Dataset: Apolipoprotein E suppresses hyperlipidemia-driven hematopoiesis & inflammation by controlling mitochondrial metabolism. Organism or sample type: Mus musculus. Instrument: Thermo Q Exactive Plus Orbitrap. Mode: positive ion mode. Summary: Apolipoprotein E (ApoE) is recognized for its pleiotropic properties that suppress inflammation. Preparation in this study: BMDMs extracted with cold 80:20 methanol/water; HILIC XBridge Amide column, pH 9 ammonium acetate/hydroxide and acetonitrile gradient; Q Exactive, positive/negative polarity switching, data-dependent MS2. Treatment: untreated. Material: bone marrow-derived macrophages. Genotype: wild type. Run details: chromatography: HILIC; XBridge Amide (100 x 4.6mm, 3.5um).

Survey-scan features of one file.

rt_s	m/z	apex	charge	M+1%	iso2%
192	280.248	1.3e6	-	-	-
192	213.149	1.2e6	-	-	-
192	367.211	1.2e6	-	-	-
192	315.157	1.1e6	-	-	-
192	461.288	1.0e6	-	-	-
192	323.162	9.6e5	-	-	-
192	171.138	9.4e5	-	-	-
192	619.438	9.0e5	-	-	-
192	716.550	8.5e5	-	-	-
192	351.237	8.5e5	-	-	-
192	299.183	8.3e5	-	-	-
192	561.397	8.3e5	-	-	-
192	327.193	8.0e5	-	-	-
192	239.201	7.7e5	-	-	-
192	255.159	7.2e5	-	-	-
192	382.243	7.1e5	-	-	-
192	353.209	6.8e5	-	-	-
192	503.356	6.6e5	-	-	-
192	287.162	5.9e5	-	-	-
192	371.219	5.6e5	-	-	-
192	269.175	5.6e5	-	-	-
192	359.183	5.2e5	-	-	-
192	352.269	5.0e5	-	-	-
192	315.253	5.0e5	-	-	-
192	362.290	4.7e5	-	-	-
192	195.138	4.6e5	-	-	-
192	372.347	4.3e5	-	-	-
192	364.269	4.2e5	-	-	-
192	297.204	3.7e5	-	-	-
193	625.391	1.7e6	-	-	-
193	593.366	1.6e6	-	-	-
193	292.248	1.5e6	-	-	-
193	651.407	1.5e6	-	-	-
193	336.274	1.3e6	-	-	-
193	267.123	1.3e6	-	-	-
193	669.418	1.1e6	-	-	-
193	267.196	1.1e6	-	-	-
193	384.772	9.9e5	-	-	-
193	345.131	9.3e5	-	-	-
193	327.251	8.9e5	-	-	-
193	470.369	8.8e5	-	-	-
193	307.175	8.6e5	-	-	-
193	287.258	8.5e5	-	-	-
193	313.236	8.1e5	-	-	-
193	344.243	8.0e5	-	-	-
193	309.146	7.9e5	-	-	-
193	279.100	7.8e5	-	-	-
193	348.274	7.7e5	-	-	-
193	275.222	7.5e5	-	-	-
193	225.185	7.4e5	-	-	-
193	343.209	7.2e5	-	-	-
193	308.186	6.8e5	-	-	-
193	426.342	6.7e5	-	-	-
193	60.045	6.6e5	-	-	-
193	605.424	6.3e5	-	-	-
193	307.188	6.2e5	-	-	-
193	349.295	6.1e5	-	-	-
193	216.159	6.0e5	-	-	-
193	343.224	5.9e5	-	-	-
193	243.196	5.5e5	-	-	-
193	355.245	5.2e5	-	-	-
193	290.196	5.2e5	-	-	-
195	732.546	1.4e6	1	35	-
195	637.391	1.4e6	-	-	-
195	296.243	1.2e6	-	-	-
195	718.530	1.1e6	-	-	-
195	558.421	1.1e6	-	-	-
195	790.587	1.1e6	-	-	-
195	334.259	1.0e6	-	-	-
195	709.449	1.0e6	-	-	-
195	695.432	9.8e5	-	-	-
195	514.395	9.3e5	-	-	-
195	767.488	9.1e5	-	-	-
195	776.570	8.7e5	-	-	-
195	713.443	8.5e5	-	-	-
195	227.128	8.3e5	-	-	-
195	244.227	8.2e5	-	-	-
195	396.295	7.7e5	-	-	-
195	253.180	7.4e5	-	-	-
195	273.243	7.3e5	-	-	-
195	304.248	7.3e5	-	-	-
195	211.169	7.3e5	-	-	-
195	500.379	7.2e5	-	-	-
195	280.212	6.9e5	-	-	-
195	302.196	5.7e5	-	-	-
195	371.278	5.5e5	-	-	-
195	304.212	5.4e5	-	-	-
195	382.280	4.3e5	-	-	-
195	260.222	3.3e5	-	-	-
195	301.200	3.3e5	-	-	-
197	817.469	1.5e6	-	-	-
197	340.269	1.4e6	-	-	-
197	230.139	1.4e6	-	-	-
197	218.154	1.2e6	-	-	-
197	660.488	1.1e6	-	-	-
197	274.202	1.0e6	-	-	-
197	335.279	9.6e5	-	-	-
197	861.495	9.1e5	-	-	-
197	268.139	8.0e5	-	-	-
197	257.175	7.0e5	-	-	-
197	243.159	6.9e5	-	-	-
197	359.164	6.9e5	-	-	-
197	704.514	6.9e5	-	-	-
197	357.262	6.4e5	-	-	-
197	279.093	6.4e5	-	-	-
197	278.233	6.2e5	-	-	-
197	301.237	6.1e5	-	-	-
197	312.165	6.0e5	-	-	-
197	299.221	5.9e5	-	-	-
197	354.249	5.8e5	-	-	-
197	101.060	5.7e5	-	-	-
197	290.233	5.4e5	-	-	-
197	252.217	5.4e5	-	-	-
197	278.196	4.9e5	-	-	-
197	308.243	4.9e5	-	-	-
197	725.442	4.8e5	-	-	-
197	373.235	4.7e5	-	-	-
197	309.204	4.0e5	-	-	-
197	235.190	4.0e5	-	-	-
197	264.181	3.7e5	-	-	-
197	387.235	2.8e5	-	-	-
198	287.222	1.6e6	1	16	-
198	296.207	1.5e6	-	-	-
198	279.217	1.3e6	-	-	-
198	442.337	1.0e6	-	-	-
198	320.243	9.1e5	-	-	-
198	540.426	8.6e5	-	-	-
198	884.591	8.0e5	-	-	-
198	279.180	7.6e5	-	-	-
198	260.186	7.4e5	-	-	-
198	473.327	7.3e5	-	-	-
198	447.292	7.2e5	-	-	-
198	320.206	6.6e5	-	-	-
198	328.175	6.2e5	-	-	-
198	273.110	6.1e5	-	-	-
198	197.154	6.1e5	-	-	-
198	463.267	5.6e5	-	-	-
198	239.164	5.3e5	-	-	-
198	333.264	5.2e5	-	-	-
198	315.193	5.1e5	-	-	-
198	213.112	4.9e5	-	-	-
198	313.199	4.8e5	-	-	-
198	306.228	4.4e5	-	-	-
198	215.164	4.3e5	-	-	-
198	257.136	4.2e5	-	-	-
198	276.181	4.1e5	-	-	-
198	338.290	4.0e5	-	-	-
198	293.138	4.0e5	-	-	-
198	276.217	3.9e5	-	-	-
198	295.131	3.9e5	-	-	-
198	361.198	3.8e5	-	-	-
198	289.201	3.6e5	-	-	-
198	343.246	3.4e5	-	-	-
198	259.154	3.3e5	-	-	-
198	256.191	3.3e5	-	-	-
198	341.172	3.3e5	-	-	-
198	792.565	3.0e5	-	-	-
198	155.143	2.9e5	-	-	-
198	359.219	2.8e5	-	-	-
198	285.169	2.7e5	-	-	-
198	262.165	2.5e5	-	-	-
200	282.228	1.4e6	-	-	-
200	345.167	1.3e6	-	-	-
200	207.174	8.5e5	-	-	-
200	216.123	8.3e5	-	-	-
200	273.206	7.5e5	-	-	-
200	403.174	6.9e5	-	-	-
200	325.177	4.9e5	-	-	-
200	317.136	4.5e5	-	-	-
200	301.162	4.0e5	-	-	-
200	349.105	3.6e5	-	-	-
200	333.131	3.6e5	-	-	-
200	303.157	3.6e5	-	-	-
200	252.136	3.5e5	-	-	-
200	301.177	3.4e5	-	-	-
200	281.115	3.0e5	-	-	-
200	517.353	2.7e5	-	-	-
202	263.222	1.4e6	-	-	-
202	265.201	1.0e6	-	-	-
202	275.089	9.4e5	-	-	-
202	204.138	9.2e5	-	-	-
202	441.131	6.7e5	-	-	-
202	319.248	6.4e5	-	-	-
202	292.212	5.6e5	-	-	-
202	287.184	5.0e5	-	-	-
202	288.180	5.0e5	-	-	-
202	225.148	4.6e5	-	-	-
202	245.211	4.6e5	-	-	-
202	259.115	4.4e5	-	-	-
202	341.228	4.2e5	-	-	-
202	227.201	3.7e5	-	-	-
202	230.211	3.6e5	-	-	-
202	202.107	3.4e5	-	-	-
202	390.285	2.9e5	-	-	-
202	275.185	2.9e5	-	-	-
202	311.149	2.6e5	-	-	-
202	200.997	2.3e5	-	-	-
202	297.167	2.2e5	-	-	-
202	281.173	2.1e5	-	-	-
202	297.146	2.0e5	-	-	-
202	137.133	1.6e5	-	-	-
202	130.086	1.5e5	-	-	-
203	231.159	1.2e6	-	-	-
203	244.191	1.2e6	-	-	-
203	345.188	1.2e6	-	-	-
203	298.222	1.1e6	-	-	-
203	200.165	9.6e5	-	-	-
203	229.141	9.4e5	-	-	-
203	361.162	8.0e5	-	-	-
203	208.170	6.6e5	-	-	-
203	345.225	5.8e5	-	-	-
203	274.165	5.7e5	-	-	-
203	259.191	5.4e5	-	-	-
203	246.170	4.7e5	-	-	-
203	115.075	4.5e5	-	-	-
203	151.097	4.3e5	-	-	-
203	367.268	4.0e5	-	-	-
203	183.138	3.9e5	-	-	-
203	327.215	3.9e5	-	-	-
203	323.243	3.9e5	-	-	-
203	238.165	3.7e5	-	-	-
203	305.196	3.6e5	-	-	-
203	300.228	3.2e5	-	-	-
203	211.133	3.2e5	-	-	-
203	262.201	3.1e5	-	-	-
203	213.185	2.5e5	-	-	-
203	306.191	2.3e5	-	-	-
203	323.183	2.2e5	-	-	-
203	425.157	2.1e5	-	-	-
203	267.158	1.6e5	-	-	-
205	373.295	7.4e5	-	-	-
205	323.206	6.6e5	-	-	-
205	104.992	4.0e5	-	-	-
205	245.175	3.5e5	-	-	-
205	202.144	2.9e5	-	-	-
205	339.157	2.8e5	-	-	-
205	372.310	2.3e5	-	-	-
205	337.273	2.2e5	-	-	-
205	295.094	2.1e5	-	-	-
205	199.999	2.1e5	-	-	-
205	388.305	2.1e5	-	-	-
205	217.143	2.0e5	-	-	-
205	299.125	2.0e5	-	-	-
205	313.162	1.8e5	-	-	-
205	376.270	1.7e5	-	-	-
207	287.146	1.3e6	-	-	-
207	325.237	7.7e5	-	-	-
207	216.196	5.2e5	-	-	-
207	305.232	4.8e5	-	-	-
207	419.169	4.6e5	-	-	-
207	198.185	4.1e5	-	-	-
207	198.149	3.8e5	-	-	-
207	382.222	3.3e5	-	-	-
207	365.195	3.2e5	-	-	-
207	374.289	2.9e5	-	-	-
207	411.250	2.6e5	-	-	-
207	401.159	2.2e5	-	-	-
207	431.347	2.2e5	-	-	-
207	199.169	2.0e5	-	-	-
207	329.157	1.9e5	-	-	-
207	146.165	1.8e5	-	-	-
207	402.284	1.8e5	-	-	-
207	363.250	1.7e5	-	-	-
207	387.272	1.5e5	-	-	-
207	312.155	1.5e5	-	-	-
208	330.246	1.4e6	1	24	-
208	303.120	1.4e6	-	-	-
208	265.165	1.4e6	-	-	-
208	186.149	8.4e5	-	-	-
208	234.149	7.6e5	-	-	-
208	375.235	5.7e5	-	-	-
208	284.207	5.2e5	-	-	-
208	219.174	5.1e5	-	-	-
208	299.162	4.7e5	-	-	-
208	358.295	4.6e5	-	-	-
208	224.149	4.2e5	-	-	-
208	360.274	3.7e5	-	-	-
208	414.305	3.5e5	-	-	-
208	123.080	3.0e5	-	-	-
208	686.320	2.9e5	-	-	-
208	74.096	2.9e5	-	-	-
208	103.075	2.8e5	-	-	-
208	112.896	2.7e5	-	-	-
208	391.209	2.1e5	-	-	-
208	379.224	1.9e5	-	-	-
208	232.154	1.9e5	-	-	-
208	347.147	1.8e5	-	-	-
208	283.130	1.3e5	-	-	-
210	191.128	8.8e5	-	-	-
210	116.071	6.5e5	-	-	-
210	233.175	6.0e5	-	-	-
210	419.261	4.5e5	-	-	-
210	123.055	4.4e5	-	-	-
210	251.164	4.4e5	-	-	-
210	463.288	4.2e5	-	-	-
210	101.071	4.0e5	-	-	-
210	352.194	3.5e5	-	-	-
210	146.980	3.2e5	-	-	-
210	335.219	3.2e5	-	-	-
210	458.332	3.1e5	-	-	-
210	326.217	3.0e5	-	-	-
210	247.167	2.6e5	-	-	-
210	146.019	2.2e5	-	-	-
210	371.144	2.2e5	-	-	-
210	114.066	2.0e5	-	-	-
210	294.191	1.9e5	-	-	-
210	288.253	1.8e5	-	-	-
210	381.204	1.6e5	-	-	-
210	351.214	1.5e5	-	-	-
210	106.046	1.5e5	-	-	-
212	175.133	1.2e6	-	-	-
212	208.154	1.2e6	-	-	-
212	117.091	1.0e6	-	-	-
212	321.263	5.6e5	-	-	-
212	62.795	5.2e5	-	-	-
212	229.084	4.4e5	-	-	-
212	158.118	3.8e5	-	-	-
212	81.988	3.6e5	-	-	-
212	699.405	3.5e5	-	-	-
212	367.188	2.9e5	-	-	-
212	296.243	2.8e5	-	-	-
212	502.358	2.8e5	-	-	-
212	349.234	2.0e5	-	-	-
212	340.248	1.9e5	-	-	-
212	183.061	1.9e5	-	-	-
212	135.102	1.8e5	-	-	-
212	243.134	1.7e5	-	-	-
212	286.212	1.5e5	-	-	-
213	312.238	1.2e6	-	-	-
213	315.275	1.2e6	-	-	-
213	317.193	1.0e6	-	-	-
213	295.211	9.9e5	-	-	-
213	590.206	8.7e5	-	-	-
213	279.204	7.9e5	-	-	-
213	196.170	7.8e5	-	-	-
213	333.167	7.0e5	-	-	-
213	210.149	6.6e5	-	-	-
213	436.196	4.8e5	-	-	-
213	67.042	4.0e5	-	-	-
213	344.279	3.7e5	-	-	-
213	214.144	3.1e5	-	-	-
213	523.252	2.9e5	-	-	-
213	377.194	2.2e5	-	-	-
213	353.172	2.2e5	-	-	-
213	104.071	2.1e5	-	-	-
213	108.081	1.9e5	-	-	-
213	250.142	1.9e5	-	-	-
213	418.280	1.6e5	-	-	-
213	186.113	1.5e5	-	-	-
215	228.160	9.6e5	-	-	-
215	884.614	9.0e5	1	66	-
215	882.599	8.5e5	1	60	-
215	295.178	6.5e5	-	-	-
215	346.259	5.4e5	-	-	-
215	172.133	5.0e5	-	-	-
215	517.473	4.9e5	-	-	-
215	880.583	4.5e5	-	-	-
215	356.264	4.3e5	-	-	-
215	421.220	3.5e5	-	-	-
215	239.176	3.5e5	-	-	-
215	405.246	3.0e5	-	-	-
215	266.115	2.5e5	-	-	-
215	322.201	2.5e5	-	-	-
215	240.196	2.5e5	-	-	-
215	404.264	2.4e5	-	-	-
215	250.165	2.1e5	-	-	-
215	172.097	1.7e5	-	-	-
215	404.300	1.5e5	-	-	-
215	120.056	1.5e5	-	-	-
215	351.274	1.4e5	-	-	-
217	372.347	1.6e6	-	-	-
217	816.587	1.4e6	1	41	-
217	88.287	1.3e6	-	-	-
217	88.400	1.2e6	-	-	-
217	808.617	8.0e5	-	-	-
217	862.631	7.7e5	1	70	-
217	88.399	6.3e5	-	-	-
217	254.160	6.1e5	-	-	-
217	864.645	5.4e5	-	-	-
217	90.065	5.1e5	-	-	-
217	400.290	5.1e5	-	-	-
217	688.498	4.3e5	-	-	-
217	804.589	4.2e5	-	-	-
217	852.656	4.0e5	-	-	-
217	531.489	3.8e5	-	-	-
217	806.603	3.7e5	-	-	-
217	92.733	3.5e5	-	-	-
217	90.176	3.1e5	-	-	-
217	388.269	2.8e5	-	-	-
217	354.191	2.5e5	-	-	-
217	266.160	2.3e5	-	-	-
217	337.164	2.3e5	-	-	-
217	275.089	2.1e5	-	-	-
217	400.305	1.5e5	-	-	-
218	240.144	1.6e6	-	-	-
218	330.264	1.4e6	-	-	-
218	782.600	1.3e6	1	47	-
218	846.538	1.1e6	1	49	-
218	284.170	1.0e6	-	-	-
218	848.553	9.8e5	1	35	-
